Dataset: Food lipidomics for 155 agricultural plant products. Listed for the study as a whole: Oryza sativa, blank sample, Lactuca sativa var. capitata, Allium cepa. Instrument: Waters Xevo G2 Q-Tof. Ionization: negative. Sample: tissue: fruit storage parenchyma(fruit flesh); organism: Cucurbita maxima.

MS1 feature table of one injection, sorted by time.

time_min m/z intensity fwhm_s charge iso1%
11.85 127.048 2.6e2 2 - -
11.86 197.808 5.4e2 6 - -
11.86 672.457 3.4e2 2 - -
11.86 195.811 3.7e2 1 - -
11.86 672.471 3.6e2 7 - -
11.87 691.430 7.1e2 4 - -
11.87 693.448 5.4e2 1 - -
11.87 674.479 2.4e2 3 - -
11.88 142.882 5.4e2 2 - -
11.88 139.005 3.6e2 3 - -
11.89 693.443 6.8e2 1 - -
11.89 320.716 3.4e2 3 - -
11.89 100.934 4.5e2 2 - -
11.89 194.083 2.6e2 2 - -
11.89 146.882 2.3e2 3 - -
11.90 197.810 4.6e2 7 - -
11.90 128.037 2.9e2 2 - -
11.90 219.845 2.1e2 2 - -
11.90 144.880 6.9e2 2 - -
11.91 158.974 3.2e2 1 - -
11.92 137.033 3.4e2 2 - -
11.92 127.053 4.9e2 1 - -
11.92 320.718 3.4e2 2 - -
11.92 692.427 3.0e2 2 - -
11.93 754.415 2.6e2 2 - -
11.93 219.848 2.4e2 3 - -
11.94 697.481 5.0e2 3 - -
11.94 139.008 2.5e2 2 - -
11.94 199.809 2.5e2 3 - -
11.95 485.286 3.0e2 2 - -
11.96 123.058 2.7e2 1 - -
11.96 167.880 2.5e2 1 - -
11.96 673.480 2.5e2 3 - -
11.97 124.053 2.4e2 3 - -
11.97 767.418 2.7e2 1 - -
11.97 695.462 5.0e2 3 - -
11.97 693.457 4.7e2 1 - -
11.98 754.427 3.5e2 2 - -
11.98 142.878 2.9e2 2 - -
11.98 696.479 2.3e2 2 - -
11.98 137.026 3.1e2 1 - -
11.99 670.458 7.3e2 4 - -
11.99 106.041 2.7e2 4 - -
12.00 197.805 4.3e2 2 - -
12.01 693.448 7.0e2 5 - -
12.01 199.801 2.6e2 3 - -
12.01 697.480 3.9e2 3 - -
12.01 136.054 2.9e2 3 - -
12.02 697.469 2.8e2 3 - -
12.02 322.711 4.0e2 6 - -
12.02 320.721 3.6e2 2 - -
12.02 187.942 3.0e2 3 - -
12.02 729.405 2.7e2 2 - -
12.03 221.841 3.4e2 2 - -
12.03 146.963 2.6e2 2 - -
12.03 698.485 2.6e2 3 - -
12.04 125.039 3.1e2 3 - -
12.04 673.477 2.4e2 4 - -
12.04 727.416 2.2e2 4 - -
12.05 320.715 4.0e2 2 - -
12.06 197.808 4.2e2 4 - -
12.06 672.467 4.6e2 3 - -
12.07 219.845 3.0e2 4 - -
12.07 144.882 5.9e2 2 - -
12.08 195.812 3.5e2 3 - -
12.08 100.932 3.3e2 2 - -
12.08 123.056 4.8e2 1 - -
12.08 182.837 3.1e2 3 - -
12.08 158.973 2.9e2 2 - -
12.08 692.440 2.9e2 2 - -
12.09 181.939 2.4e2 2 - -
12.09 754.433 2.8e2 1 - -
12.09 767.418 2.7e2 2 - -
12.10 692.433 3.2e2 3 - -
12.11 693.450 6.6e2 3 - -
12.11 756.439 2.5e2 2 - -
12.11 119.951 2.6e2 2 - -
12.11 739.455 2.6e2 1 - -
12.11 673.475 4.8e2 2 - -
12.12 320.716 4.8e2 1 - -
12.12 697.480 3.9e2 2 1 40
12.12 797.430 3.7e2 1 - -
12.12 318.714 2.8e2 2 - -
12.12 148.048 2.2e2 3 - -
12.13 142.881 6.9e2 2 - -
12.13 120.058 2.2e2 2 - -
12.13 695.461 6.0e2 4 - -
12.13 322.715 4.6e2 5 - -
12.13 673.488 3.4e2 2 - -
12.13 698.493 3.4e2 2 - -
12.13 324.709 4.6e2 1 - -
12.14 144.882 4.9e2 2 - -
12.14 757.436 3.0e2 3 - -
12.14 195.809 3.0e2 2 - -
12.14 734.466 2.5e2 2 - -
12.15 195.815 3.9e2 3 - -
12.15 672.468 3.5e2 5 - -
12.15 146.969 3.0e2 2 - -
12.16 139.012 4.1e2 2 - -
12.18 670.457 7.4e2 6 - -
